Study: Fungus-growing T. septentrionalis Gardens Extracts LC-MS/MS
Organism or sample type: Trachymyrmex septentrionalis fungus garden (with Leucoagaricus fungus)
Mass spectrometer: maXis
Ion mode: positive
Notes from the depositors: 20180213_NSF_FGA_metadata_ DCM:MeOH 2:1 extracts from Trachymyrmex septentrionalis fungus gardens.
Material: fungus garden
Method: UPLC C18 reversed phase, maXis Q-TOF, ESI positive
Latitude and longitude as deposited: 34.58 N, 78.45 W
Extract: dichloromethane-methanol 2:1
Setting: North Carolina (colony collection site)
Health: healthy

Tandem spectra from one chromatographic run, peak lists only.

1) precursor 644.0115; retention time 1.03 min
Peak m/z,RelativeIntensity
153.0155,97
227.9889,92
298.0346,119
308.1126,129
342.9770,85
345.1678,95
412.9866,104
504.1046,97
504.4381,111
507.9980,106
529.4857,85
591.0499,105
602.0229,187
644.0095,999

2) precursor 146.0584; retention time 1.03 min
Peak m/z,RelativeIntensity
117.0560,48
118.0650,113
128.0484,109
128.0794,31
134.9761,42
146.0588,999

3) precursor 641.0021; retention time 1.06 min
Peak m/z,RelativeIntensity
311.0435,830
311.9869,471
316.9958,795
325.0990,457
408.0183,422
431.0552,478
445.0337,457
518.0118,478
540.0175,570
551.0159,535
574.9223,429
602.0148,999
602.0585,746
640.9931,633

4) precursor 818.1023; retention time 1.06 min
Peak m/z,RelativeIntensity
173.0500,97
195.1093,125
197.0771,999
198.0842,103
291.1192,96
406.0470,151
446.9872,139
492.1064,103
496.4389,107
534.9429,110
617.0126,173
622.0308,120
644.0020,300
644.0732,109

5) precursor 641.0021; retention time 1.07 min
Peak m/z,RelativeIntensity
203.0385,127
262.0721,179
334.8469,141
367.9757,86
446.0778,109
520.0641,72
558.0259,178
582.0193,111
601.9587,98
602.0212,999
602.2589,79
603.0203,83
622.0264,208
640.9995,128

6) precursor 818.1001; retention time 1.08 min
Peak m/z,RelativeIntensity
181.0190,87
188.1160,137
195.0979,121
197.0786,999
198.0955,121
199.0503,151
203.0505,159
298.1935,110
408.0310,102
443.5259,145
536.9904,96
542.9847,89
627.1976,92
644.0127,760

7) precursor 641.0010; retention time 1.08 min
Peak m/z,RelativeIntensity
308.1069,192
309.1707,228
387.0825,280
400.2634,244
447.0496,187
449.2019,176
500.0025,178
501.9929,184
503.0137,247
505.5362,195
539.0023,288
579.1042,217
602.0201,999
602.1113,173

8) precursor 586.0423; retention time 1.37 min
Peak m/z,RelativeIntensity
172.0973,180
186.9590,177
212.9707,142
248.9795,142
254.9971,177
267.0059,175
329.9382,171
359.0950,144
386.7924,171
418.1205,177
475.9883,203
509.8575,193
539.0328,160
558.0228,999

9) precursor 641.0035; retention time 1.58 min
Peak m/z,RelativeIntensity
96.9929,250
223.0929,361
228.9627,332
279.9832,325
290.9832,361
341.0078,277
364.0264,267
367.1148,247
429.4394,257
439.1637,999
441.1698,407
486.1266,273
583.0946,342
602.0243,342

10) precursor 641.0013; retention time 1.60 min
Peak m/z,RelativeIntensity
221.0486,247
239.0594,495
314.1225,272
349.0688,260
374.0269,247
391.0687,315
439.1689,514
440.1562,455
484.0935,257
493.1190,254
602.0191,999
603.0316,303
622.0550,281
641.0008,390

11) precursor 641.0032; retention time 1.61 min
Peak m/z,RelativeIntensity
225.0555,206
295.1201,227
391.0477,227
392.8476,192
406.4615,195
421.1718,219
423.0259,219
439.1477,244
440.1632,493
444.0875,211
450.1091,222
505.1052,235
599.9481,238
602.0244,999

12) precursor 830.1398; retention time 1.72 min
Peak m/z,RelativeIntensity
112.0066,179
207.0951,126
209.1151,999
351.0176,166
398.9176,186
498.9440,106
517.0919,106
533.0550,118
559.9275,139
596.7664,157
605.6745,111
644.0056,767
645.0341,118
673.0507,106
